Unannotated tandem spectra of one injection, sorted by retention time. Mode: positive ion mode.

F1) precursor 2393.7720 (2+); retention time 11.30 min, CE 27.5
[808.5853 100]
[625.5183 48]
[749.5123 48]
[809.5897 39]
[626.5200 21]
[750.5164 19]
[603.5353 12]
[832.5886 10]
[649.5203 9]
[773.5121 9]
[833.5918 7]
[810.5990 6]
[650.5208 6]
[1595.1887 5]
[1594.1703 5]
[834.6069 4]
[800.6137 4]
[1161.7584 4]
[465.2472 3]
[1110.2549 3]
[446.3792 3]
[628.5250 3]
[651.5295 3]
[506.3705 3]

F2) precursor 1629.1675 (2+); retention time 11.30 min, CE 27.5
[808.5854 100]
[625.5179 78]
[749.5125 69]
[809.5905 41]
[626.5208 35]
[750.5160 30]
[603.5386 15]
[604.5424 7]
[1762.9191 5]
[604.4560 5]
[719.7651 5]
[690.7115 4]
[290.3642 3]
[285.4647 3]
[256.8135 3]
[245.9982 3]

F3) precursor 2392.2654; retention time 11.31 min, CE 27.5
[625.5162 100]
[808.5847 92]
[749.5162 67]
[184.0735 57]
[626.5242 34]
[603.5376 28]
[750.5223 22]
[809.5994 19]
[649.5182 18]
[198.0894 11]
[832.5952 10]
[494.3833 8]
[429.0753 8]
[257.8124 7]
[199.4762 6]
[167.2996 5]
[169.8592 5]

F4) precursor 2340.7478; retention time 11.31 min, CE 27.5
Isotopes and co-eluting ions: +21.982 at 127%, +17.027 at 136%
[184.0739 100]
[786.6045 8]
[1901.4353 5]
[923.8774 5]
[1026.2987 4]
[1569.2164 4]
[1255.3868 4]
[525.4715 3]
[396.0629 3]
[181.6671 3]
[336.9072 3]
[348.8250 3]
[185.0759 3]
[200.0684 2]

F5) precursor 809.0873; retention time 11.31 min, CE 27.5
[146.9823 100]
[625.5186 42]
[86.0967 33]
[603.5367 17]
[749.5130 9]
[626.5232 7]
[184.0733 6]
[91.9526 4]
[465.2386 4]
[81.0702 3]
[95.0859 3]
[604.5375 3]
[109.1015 3]
[71.0858 2]
[67.0548 2]
[57.0703 2]

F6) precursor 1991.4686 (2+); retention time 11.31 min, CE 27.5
[808.5860 100]
[625.5186 91]
[809.5891 78]
[749.5125 64]
[626.5222 54]
[750.5155 48]
[810.5935 28]
[603.5380 19]
[751.5193 17]
[627.5237 16]
[604.5380 14]
[1599.1398 8]
[786.6030 8]
[811.5988 6]
[649.5203 6]
[605.5422 5]
[1595.1871 5]
[812.5104 5]
[749.6420 5]
[465.2422 5]
[787.6085 4]
[628.5292 4]
[813.5163 3]
[1600.0885 3]
[773.5129 3]
[752.5190 3]
[689.1499 3]
[808.7280 3]
[384.0519 2]
[375.3694 2]
[274.9652 2]

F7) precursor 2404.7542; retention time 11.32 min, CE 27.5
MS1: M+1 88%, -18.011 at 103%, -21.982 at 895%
[625.5187 100]
[808.5877 72]
[749.5103 61]
[626.5200 47]
[603.5384 39]
[809.5903 34]
[750.5091 31]
[184.0736 28]
[627.5285 15]
[1303.8483 14]
[198.0892 13]
[2159.8889 13]
[834.3334 12]
[511.3033 11]
[270.2504 10]
[285.8244 9]
[213.3936 9]
[182.7323 7]
[171.4007 7]

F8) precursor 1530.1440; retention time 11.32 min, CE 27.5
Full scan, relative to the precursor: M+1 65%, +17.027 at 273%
[184.0739 100]
[751.8258 7]
[597.0662 6]
[207.6621 5]
[157.4021 5]
[377.4009 5]
[182.9798 5]
[346.8479 5]
[152.5362 5]
[238.5168 5]
[431.1039 5]
[123.2840 5]
[109.2892 4]

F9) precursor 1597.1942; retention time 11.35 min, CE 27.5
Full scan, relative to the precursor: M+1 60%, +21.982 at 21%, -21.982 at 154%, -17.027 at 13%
[184.0739 100]
[146.9822 24]
[625.5186 23]
[626.5217 20]
[749.5121 11]
[750.5136 10]
[808.5847 10]
[627.5250 10]
[809.5865 8]
[810.5933 8]
[603.5367 6]
[604.5402 6]
[751.5175 5]
[185.0775 5]
[198.0899 3]
[125.0001 3]
[811.6069 3]
[628.5331 2]
[605.5438 2]
[786.6100 2]

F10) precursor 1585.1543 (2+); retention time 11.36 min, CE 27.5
[808.5843 100]
[625.5189 91]
[749.5126 75]
[809.5900 52]
[626.5228 38]
[750.5163 29]
[786.6046 18]
[603.5400 17]
[787.6060 9]
[812.5233 9]
[627.5265 8]
[625.4188 8]
[604.5473 7]
[2869.4485 6]
[751.5220 6]
[502.3301 5]
[1259.8347 5]
[465.2385 4]
[1143.8083 4]
[462.6656 4]
[407.1172 4]
[292.3217 4]
[273.9979 3]

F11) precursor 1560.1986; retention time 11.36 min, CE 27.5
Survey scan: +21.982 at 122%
[184.0739 100]
[774.6092 4]
[908.3322 4]
[755.7798 4]
[739.0128 4]
[828.4276 3]
[125.0000 3]
[771.3463 3]
[484.0370 3]
[339.1088 3]
[559.9930 3]
[406.2679 3]
[185.0772 3]
[219.2227 2]
[195.7266 2]
[158.4960 2]
[203.8992 2]
[146.9827 2]
[140.9659 2]

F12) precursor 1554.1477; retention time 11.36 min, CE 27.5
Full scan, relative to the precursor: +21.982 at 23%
[184.0740 100]
[786.6021 4]
[125.0001 3]

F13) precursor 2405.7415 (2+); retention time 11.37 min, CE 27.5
[808.5856 100]
[625.5190 67]
[749.5107 64]
[809.5894 54]
[626.5237 32]
[750.5160 28]
[603.5424 16]
[3957.1907 16]
[1854.8378 13]
[627.5327 12]
[3272.9841 12]
[906.4623 11]
[1677.6049 11]
[515.3561 8]
[332.7923 8]
[362.0762 8]

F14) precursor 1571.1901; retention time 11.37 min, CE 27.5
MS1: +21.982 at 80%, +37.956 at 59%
[184.0740 100]
[625.5206 5]
[146.9823 4]
[125.0000 3]
[442.5428 3]
[331.6500 3]
[266.8004 3]
[185.0780 3]
[408.2717 3]
[140.6233 2]
[120.8581 2]
[165.1063 2]

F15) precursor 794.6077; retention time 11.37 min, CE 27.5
[184.0739 100]
[653.5537 16]
[367.3233 5]
[91.9540 4]
[81.0702 4]
[86.0967 4]
[69.0702 4]
[95.0859 3]
[67.0547 3]
[91.9480 3]
[93.0702 2]
[85.1015 2]
[57.0705 2]
[119.0860 2]
[71.0858 2]
[653.8361 2]

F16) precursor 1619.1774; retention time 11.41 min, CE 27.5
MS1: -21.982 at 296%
[146.9822 100]
[625.5193 91]
[626.5225 74]
[649.5181 65]
[749.5087 56]
[650.5236 47]
[750.5097 44]
[808.5884 40]
[809.5949 28]
[603.5390 27]
[832.5859 26]
[773.5163 24]
[184.0739 17]
[774.5181 16]
[627.5245 11]
[865.9855 10]
[988.8793 10]
[198.0902 9]
[490.0196 9]
[573.9086 8]
[386.5988 8]
[325.3858 7]
[224.2940 7]
[215.7912 7]
[132.0902 6]
[116.0582 5]
[154.5274 5]

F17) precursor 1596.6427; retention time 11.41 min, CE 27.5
[184.0739 100]
[146.9822 38]
[625.5182 36]
[626.5222 36]
[750.5151 19]
[809.5876 17]
[808.5848 17]
[749.5120 16]
[627.5239 14]
[604.5398 12]
[751.5172 10]
[603.5369 10]
[810.5919 10]
[198.0896 6]
[605.5504 3]
[124.9998 3]
[786.6105 3]
[465.2441 2]

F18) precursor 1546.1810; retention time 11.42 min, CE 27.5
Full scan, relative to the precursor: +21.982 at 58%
[184.0739 100]
[507.3671 6]
[185.0773 6]
[767.8374 4]
[428.9977 4]
[625.5179 4]
[215.3432 3]
[221.0471 3]
[170.9731 2]
[175.7583 2]
[120.0073 2]
[125.0003 2]

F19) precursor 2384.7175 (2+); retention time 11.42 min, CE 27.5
[808.5851 100]
[625.5203 62]
[749.5104 54]
[809.5880 42]
[626.5236 29]
[750.5180 26]
[603.5374 11]
[810.5932 10]
[3264.4827 8]
[988.5757 8]
[1570.4885 8]
[4116.4414 7]
[1598.0981 7]
[627.5237 7]
[483.0614 7]
[445.0785 6]
[503.4951 6]

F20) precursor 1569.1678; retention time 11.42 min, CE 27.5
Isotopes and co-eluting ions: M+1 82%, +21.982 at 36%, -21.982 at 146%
[184.0744 100]
[625.5182 64]
[146.9817 60]
[626.5257 52]
[749.5132 35]
[809.5892 31]
[1226.2419 26]
[1433.0098 24]
[724.4942 24]
[808.5900 24]
[782.5751 23]
[1386.3816 22]
[877.6111 22]
[599.5089 20]
[783.5809 19]
[1016.9870 19]
[198.0891 17]
[325.8274 14]
[184.8990 11]
[139.2112 11]
[146.1448 10]
[159.0878 10]
[159.2842 10]
[119.9267 10]
[129.4271 10]

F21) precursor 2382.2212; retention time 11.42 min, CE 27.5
[625.5158 100]
[808.5839 83]
[749.5104 80]
[809.5944 54]
[626.5253 51]
[750.5171 35]
[184.0741 28]
[603.5350 23]
[1266.5212 17]
[1286.6866 16]
[745.6909 14]
[568.4279 14]
[198.0881 13]

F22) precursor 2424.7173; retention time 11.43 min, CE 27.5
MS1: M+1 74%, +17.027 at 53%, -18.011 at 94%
[625.5176 100]
[626.5178 66]
[585.7054 47]
[574.8100 44]
[347.9486 38]
[226.0533 34]

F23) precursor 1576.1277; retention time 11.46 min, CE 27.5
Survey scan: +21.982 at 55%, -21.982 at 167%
[184.0741 100]
[625.5175 45]
[146.9821 27]
[749.5107 26]
[808.5776 20]
[185.0770 16]
[603.5355 14]
[186.0784 6]
[268.2904 4]
[228.7633 4]
[194.7159 3]
[196.4989 3]
[164.5604 3]
[118.7285 3]
[124.9995 3]

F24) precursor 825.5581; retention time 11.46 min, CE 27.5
[184.0739 100]
[185.0774 12]
[162.9563 8]
[86.0966 8]
[91.9483 2]

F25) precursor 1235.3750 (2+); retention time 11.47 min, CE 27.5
[808.5843 100]
[625.5179 96]
[749.5119 76]
[626.5273 29]
[809.5899 29]
[603.5382 24]
[750.5142 19]
[716.3003 6]
[652.8055 6]
[915.6315 6]
[757.3796 6]
[825.4268 5]
[506.9431 5]
[324.3797 5]
[522.0383 4]
[409.8399 4]
[253.4859 4]
[223.6296 3]
[192.9157 3]

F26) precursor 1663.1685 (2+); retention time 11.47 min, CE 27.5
[808.5857 100]
[625.5181 74]
[749.5116 67]
[809.5873 59]
[750.5161 33]
[626.5217 31]
[603.5396 15]
[2040.8120 8]
[604.5404 8]
[1414.8671 7]
[2404.8027 7]
[1595.1849 7]
[1779.7992 7]
[1307.8175 6]
[278.4601 5]
[355.9640 5]
[233.5307 4]

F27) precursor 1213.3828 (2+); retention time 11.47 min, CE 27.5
[625.5174 100]
[808.5806 64]
[649.5195 57]
[749.5100 56]
[832.5870 35]
[626.5239 30]
[603.5381 23]
[773.5155 23]
[809.5882 21]
[650.5236 20]
[750.5131 18]
[1931.9242 14]
[833.5971 12]
[435.5368 8]
[400.4736 8]
[307.7269 7]
[177.6138 6]

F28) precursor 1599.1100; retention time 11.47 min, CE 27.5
[184.0739 100]
[626.5184 23]
[146.9818 22]
[625.5200 22]
[750.5178 15]
[749.5157 12]
[808.5880 11]
[809.5861 10]
[185.0773 9]
[1436.3477 6]
[360.8688 5]
[940.6131 5]
[124.9998 4]
[220.5326 4]
[234.6439 3]
[158.6363 3]
[129.0608 3]
[132.7061 2]
[133.1189 2]
[130.7772 2]

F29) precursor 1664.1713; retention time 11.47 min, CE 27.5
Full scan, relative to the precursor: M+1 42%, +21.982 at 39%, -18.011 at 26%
[626.5215 100]
[625.5197 91]
[146.9822 79]
[808.5801 71]
[809.5914 59]
[750.5186 54]
[749.5150 52]
[604.5453 27]
[810.6059 26]
[1435.1936 23]
[603.5309 21]
[1039.6947 19]
[940.7641 19]
[972.8816 18]
[545.0107 17]
[627.5279 17]
[446.4838 16]
[264.4686 16]
[345.2967 16]
[450.0376 15]
[197.6179 14]
[159.2037 13]
[127.5147 11]
[210.0936 11]
[158.6606 10]
[137.9561 10]
[119.9738 9]
[130.6751 9]

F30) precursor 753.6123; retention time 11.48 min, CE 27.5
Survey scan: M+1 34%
[184.0739 100]
[86.0966 5]
[91.9485 4]
[91.9545 3]
[57.0703 3]
[85.1016 2]
[447.2913 2]
[621.1628 2]

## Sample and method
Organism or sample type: Mus musculus
Acquired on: Thermo Q Exactive Orbitrap
Treatment: vehicle
Material: blood plasma
Medium: control diet
Run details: chromatography: Reversed phase; Thermo Acclaim C30 (150 x 2.1mm,3um); diet: ctrl; sample source: Plasma
Title: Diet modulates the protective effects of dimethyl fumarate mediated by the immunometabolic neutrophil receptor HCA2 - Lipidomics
